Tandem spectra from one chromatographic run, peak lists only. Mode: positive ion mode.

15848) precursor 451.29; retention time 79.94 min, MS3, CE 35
393.3572 100
392.4019 72
390.7463 16
256.2901 28
212.4430 16
150.3406 24

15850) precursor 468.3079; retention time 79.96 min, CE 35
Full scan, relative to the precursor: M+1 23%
450.4644 100
184.0475 18

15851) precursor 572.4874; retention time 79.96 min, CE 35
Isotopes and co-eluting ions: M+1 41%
554.0383 5
439.4738 100
411.4219 37
383.3723 39
355.3735 20
327.2230 66
299.2945 21
281.2248 2

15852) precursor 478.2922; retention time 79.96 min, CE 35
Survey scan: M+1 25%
460.1984 8
337.3183 100

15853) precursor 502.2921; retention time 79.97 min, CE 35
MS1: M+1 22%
484.2970 100
454.0455 3
441.3943 20
431.3522 2
361.4265 85
314.3740 5
287.0456 4
188.9787 2

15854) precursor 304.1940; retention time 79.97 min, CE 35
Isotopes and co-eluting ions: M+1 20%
287.1504 3
286.1315 100
258.0813 17
256.2588 44
214.8919 3
149.9690 70
133.1209 4
104.0103 4

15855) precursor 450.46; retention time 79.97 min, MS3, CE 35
391.3405 100
255.3142 3

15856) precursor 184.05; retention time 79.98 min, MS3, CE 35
166.2317 22
124.8419 70
86.0254 100
59.7643 34

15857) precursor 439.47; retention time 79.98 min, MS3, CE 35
313.5711 10
242.5538 9
211.0046 100
192.7206 21
183.0591 48
154.9946 24
144.7263 17

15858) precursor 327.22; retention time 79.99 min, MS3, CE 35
155.2299 100
98.8746 21
94.9704 11

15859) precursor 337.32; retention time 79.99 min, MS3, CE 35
263.2319 100
249.2044 20
245.2934 15
207.2845 15
203.0510 15
199.3482 33
193.1524 30
167.4754 33
163.2576 42
161.0258 54
157.2231 14
149.0658 75
146.9978 79
144.9035 22
137.0941 13
135.2172 71
133.0523 26
130.9745 26
122.8461 50
107.0569 53
104.9825 72
96.8666 21

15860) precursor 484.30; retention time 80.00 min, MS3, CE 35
441.2664 100
359.0030 5
330.3747 11
301.3238 11
287.2587 41
269.3835 33
207.1792 3
197.3184 3
189.2199 6
159.2407 2

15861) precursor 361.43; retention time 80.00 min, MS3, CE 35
302.2825 26
287.3840 30
269.3266 92
245.7705 18
241.5281 12
213.2753 9
211.3929 19
203.1357 100
201.4796 9
199.2627 26
187.1495 9
185.1430 33
163.2381 13
161.2970 33
145.0371 22
143.1138 12
134.9771 24
133.0559 40
130.9133 28
129.1360 39
119.0095 35
116.9272 10

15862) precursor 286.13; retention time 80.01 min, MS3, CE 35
258.0790 100
257.4659 18
210.0863 2
103.9024 14

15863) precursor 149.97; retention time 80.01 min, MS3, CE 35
132.8712 100
103.9845 53
55.9027 4

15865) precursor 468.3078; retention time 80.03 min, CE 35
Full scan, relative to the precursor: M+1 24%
450.3672 100
183.9794 16

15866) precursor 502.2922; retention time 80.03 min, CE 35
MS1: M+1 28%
484.2513 100
459.1429 3
441.4182 13
361.3868 63
287.3540 4

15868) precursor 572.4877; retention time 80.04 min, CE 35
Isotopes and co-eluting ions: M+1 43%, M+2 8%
535.6677 8
514.0491 10
507.3140 4
441.4540 7
440.4830 89
439.4516 51
411.4978 22
393.4597 15
355.3184 5
328.3112 49
327.1606 100
315.1957 5
300.3416 19
299.1354 33
263.1007 7

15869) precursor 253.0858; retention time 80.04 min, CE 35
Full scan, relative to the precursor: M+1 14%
239.0592 22
235.2728 100
232.1876 10
225.2438 18
217.0626 40
215.9514 4
212.1851 16
211.1298 14
189.1930 12
180.0398 9
162.8079 12
151.0880 52
149.1341 15
133.0307 9
128.9019 34
127.0246 13
123.0741 7
118.9156 7

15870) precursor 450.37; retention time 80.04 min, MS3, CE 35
391.2664 100
255.2862 3
162.9788 4

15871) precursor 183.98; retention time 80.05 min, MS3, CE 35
166.0602 15
124.9318 48
85.9899 100

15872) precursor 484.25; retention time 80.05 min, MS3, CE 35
441.2642 100
371.2712 17
366.3774 2
357.2332 2
343.3728 4
330.2047 18
313.0135 2
301.2596 5
287.1640 53
269.2494 22
203.3144 3
187.2746 3
175.1202 4
163.1310 3
154.9803 5
151.0068 3
146.9740 2
137.5680 2

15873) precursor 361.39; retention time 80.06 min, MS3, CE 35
313.3974 5
297.3037 5
277.5049 7
269.2983 100
241.0644 6
213.4606 9
205.4191 15
203.0255 51
200.8372 11
187.0814 11
185.1558 21
177.2217 11
175.0271 6
171.0794 17
161.0792 7
159.1014 13
156.9198 14
143.1070 6
131.0425 6
129.0511 6
121.1092 5
109.2044 10

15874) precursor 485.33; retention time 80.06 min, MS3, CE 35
467.2965 14
453.3136 5
442.2434 100
441.3102 6
331.6305 29
308.3434 5
298.8748 23
296.3950 5
288.3996 91
287.3640 47
270.3694 44
269.2344 23
253.1292 9
245.4632 7
242.1854 7
214.1337 7
207.1479 11
190.3164 13
171.2266 12
154.9409 12

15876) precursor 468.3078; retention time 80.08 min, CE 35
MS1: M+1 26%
450.3530 100
184.0211 17

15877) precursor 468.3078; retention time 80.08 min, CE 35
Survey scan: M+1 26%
451.4701 100
450.4073 18
185.1115 4
184.0627 11

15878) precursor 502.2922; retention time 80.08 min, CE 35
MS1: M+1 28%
485.3356 100
484.4282 11
480.8432 4
442.4496 8
441.6571 4
439.4566 4
408.4550 4
362.3149 58
361.3572 9
360.0553 2
355.0512 3
288.2552 9

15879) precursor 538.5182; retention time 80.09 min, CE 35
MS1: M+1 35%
521.6963 9
520.3826 100
506.4919 3
474.6560 2
432.3911 3
367.4354 4
337.2269 2
315.8517 2

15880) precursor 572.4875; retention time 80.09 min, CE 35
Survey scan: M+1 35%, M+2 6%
556.0933 5
538.3858 5
530.6401 4
527.2210 4
440.5414 100
439.5329 99
412.4495 34
411.4391 20
384.4313 23
383.2783 30
380.0778 8
356.2623 5
352.2897 16
327.2424 71
301.1067 9
300.2812 8
299.1519 14

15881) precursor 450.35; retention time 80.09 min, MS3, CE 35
391.2652 100
255.3258 2
163.0017 4

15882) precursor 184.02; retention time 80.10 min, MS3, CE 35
124.9614 96
85.9835 100
59.7926 14

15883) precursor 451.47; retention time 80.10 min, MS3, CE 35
392.3758 100
391.3709 16
180.9045 5
165.9814 3

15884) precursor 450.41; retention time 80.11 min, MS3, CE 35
433.0652 3
392.2942 100
391.3340 37
366.2134 2
364.2527 6
255.5151 2
166.1333 3

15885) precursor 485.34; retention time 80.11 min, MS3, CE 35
467.4717 9
442.3502 100
441.4411 15
372.2292 4
371.2202 13
331.3860 6
296.5956 4
288.3405 16
270.3070 27
269.2410 10
259.9371 7
244.5382 4
217.3366 7
199.3005 6
190.2096 4
189.2088 10
186.9102 4
171.0210 8
154.9597 3

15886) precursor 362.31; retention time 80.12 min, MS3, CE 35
270.0833 49
269.1480 46
228.3315 100
213.4182 48
204.3136 79
203.2888 33
198.2394 32
197.6214 19
189.9577 42
186.2178 23
175.4216 26
171.0807 18
157.3113 21
148.8286 31
148.1370 60
130.9490 14
130.0918 28
116.8895 69
115.1629 22
108.8856 51

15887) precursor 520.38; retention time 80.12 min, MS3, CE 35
502.8157 39
490.3713 19
437.3574 13
337.3314 3
264.2666 100
250.7605 8
164.8097 14

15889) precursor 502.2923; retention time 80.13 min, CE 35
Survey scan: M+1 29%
485.2039 100
484.1296 18
442.2063 10
362.3279 47
361.4120 14
288.3429 5
287.2837 3
270.2323 2

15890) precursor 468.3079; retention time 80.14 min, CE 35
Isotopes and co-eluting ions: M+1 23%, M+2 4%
451.3904 100
450.3827 31
184.9378 3
184.1035 18

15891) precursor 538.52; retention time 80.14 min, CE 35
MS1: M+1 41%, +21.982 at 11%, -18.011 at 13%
521.5585 5
520.4485 100
512.4596 2
501.1021 10
492.4680 2
488.5067 5
479.3863 3
467.8624 5
391.3765 2
377.2444 5
185.0910 2

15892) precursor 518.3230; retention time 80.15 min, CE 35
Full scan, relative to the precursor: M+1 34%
500.4569 100
483.1956 2
447.8684 4
347.1895 2
184.0288 22

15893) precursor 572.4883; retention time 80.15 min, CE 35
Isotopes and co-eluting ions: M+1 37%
537.8840 2
535.8526 4
526.5325 3
499.9801 3
467.3378 6
456.2425 3
450.5499 2
440.4322 54
439.4156 100
422.7037 4
412.3305 7
411.4250 17
384.3606 21
383.3229 34
356.2902 7
355.3618 17
342.0460 2
328.3345 37
327.2582 49
299.2330 14
267.2589 4
212.1844 3

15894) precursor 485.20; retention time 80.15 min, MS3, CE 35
467.5653 14
455.9489 8
442.2441 100
400.1869 6
389.7679 11
357.1613 19
332.1820 10
313.4676 10
288.4170 71
287.4900 47
270.3600 24
269.2393 15
230.2637 7
218.1939 11
208.1939 4
201.0033 4
200.2359 4
198.1168 18
184.7830 9
176.3319 5

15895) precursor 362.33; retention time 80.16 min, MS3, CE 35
288.1777 15
270.1826 100
242.2641 8
213.0956 25
204.3518 32
202.0396 25
200.0720 7
199.1712 6
188.9547 15
187.1219 6
186.0268 6
185.0871 22
184.1475 14
145.3075 9
135.2870 10
128.8949 9
128.1502 14

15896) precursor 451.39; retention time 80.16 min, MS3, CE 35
392.3532 100
391.2581 19
335.0711 3
268.2394 5
256.2296 4
255.2585 3
180.6986 2
163.0493 2

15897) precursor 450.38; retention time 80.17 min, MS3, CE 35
392.4747 28
391.3026 100
255.2794 2
163.1740 5

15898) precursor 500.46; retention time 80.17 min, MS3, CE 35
482.6505 15
441.4059 100
430.6304 4
199.2927 7
181.0129 8

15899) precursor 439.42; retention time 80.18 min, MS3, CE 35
418.9546 18
358.9864 100
239.2508 22
154.6994 12

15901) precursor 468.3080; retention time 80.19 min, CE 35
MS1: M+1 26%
451.5062 100
185.0950 5
184.0815 17

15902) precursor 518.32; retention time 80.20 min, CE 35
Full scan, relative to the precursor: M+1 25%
501.3680 2
500.3967 100
483.2060 2
369.1581 3
329.0613 3
184.1094 29

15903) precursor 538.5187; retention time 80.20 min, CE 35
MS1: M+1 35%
521.7901 2
520.5629 100
479.6551 4
455.3890 3
437.4498 4
423.3195 3
316.2988 3
273.0801 5
243.0837 4

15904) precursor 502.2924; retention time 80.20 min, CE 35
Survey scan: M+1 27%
486.4094 100
473.8657 7
468.4976 7
442.5108 8
441.1774 3
403.1368 3
394.7226 4
363.3596 71
362.3370 8
361.0958 8
355.2592 2
338.2073 7
330.3904 13
313.8891 2

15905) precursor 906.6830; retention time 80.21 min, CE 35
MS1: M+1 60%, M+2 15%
888.5643 36
870.9100 24
845.4293 70
825.5995 100
779.4371 25
761.4897 19
743.8067 24
718.7518 50
634.8143 42
618.9442 85
609.2819 50
582.7153 83
564.5562 40
546.4673 33
398.1309 14

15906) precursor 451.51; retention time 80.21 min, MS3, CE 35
392.3864 100
391.6543 22
267.7358 6
256.2124 4
184.8662 4
163.1163 6
133.6006 3

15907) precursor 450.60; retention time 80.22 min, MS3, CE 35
392.2801 100
391.3747 49
268.1997 5
162.9346 3

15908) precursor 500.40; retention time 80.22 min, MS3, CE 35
441.3127 100
305.5445 3
233.3286 3
181.0887 3
152.1419 2

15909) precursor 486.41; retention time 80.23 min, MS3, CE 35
468.1985 10
443.3231 100
442.2308 34
332.4388 24
314.2999 23
288.2354 18
271.3188 23
270.3797 13
269.1947 13
182.3950 5
173.9397 10

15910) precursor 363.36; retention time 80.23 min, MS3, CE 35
272.9068 42
267.2219 18
248.6136 100
229.3138 13
150.1609 31
145.3229 16
144.1176 16
133.0812 17

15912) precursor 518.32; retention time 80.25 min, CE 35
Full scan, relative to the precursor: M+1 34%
500.4311 100
472.5054 2
387.0887 2
184.1185 19

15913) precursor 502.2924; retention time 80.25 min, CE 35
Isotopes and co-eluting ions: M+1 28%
486.3200 100
485.2950 52
484.5381 6
474.4117 2
473.8115 6
443.4392 10
442.3761 4
441.4048 3
435.0211 4
363.3504 74
355.3532 4
331.1812 2
319.2628 2
289.1824 3
272.8600 2
269.3033 3
217.9757 5

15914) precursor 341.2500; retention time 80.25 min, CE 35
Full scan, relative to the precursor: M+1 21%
323.3330 100
247.3091 4
211.0233 2
135.1006 2

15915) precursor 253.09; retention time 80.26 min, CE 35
253.0884 28
251.2126 18
240.0006 2
235.1762 100
221.0963 5
217.2659 7
210.0914 6
207.2287 4
193.9790 7
193.1124 13
178.9833 7
161.0439 3
154.9196 3
151.0159 41
140.8892 3
123.0365 5
91.1157 4

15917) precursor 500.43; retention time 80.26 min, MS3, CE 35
442.4441 6
441.3016 100
426.3242 5
357.7928 12
275.2097 7
213.3010 24

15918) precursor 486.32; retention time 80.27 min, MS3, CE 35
443.4729 100
289.1557 41
288.3427 44
287.1341 29
214.3131 49

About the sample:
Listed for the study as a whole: food metagenome, blank sample
MS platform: LTQ-FT (Thermo Fisher Scientific)
Sample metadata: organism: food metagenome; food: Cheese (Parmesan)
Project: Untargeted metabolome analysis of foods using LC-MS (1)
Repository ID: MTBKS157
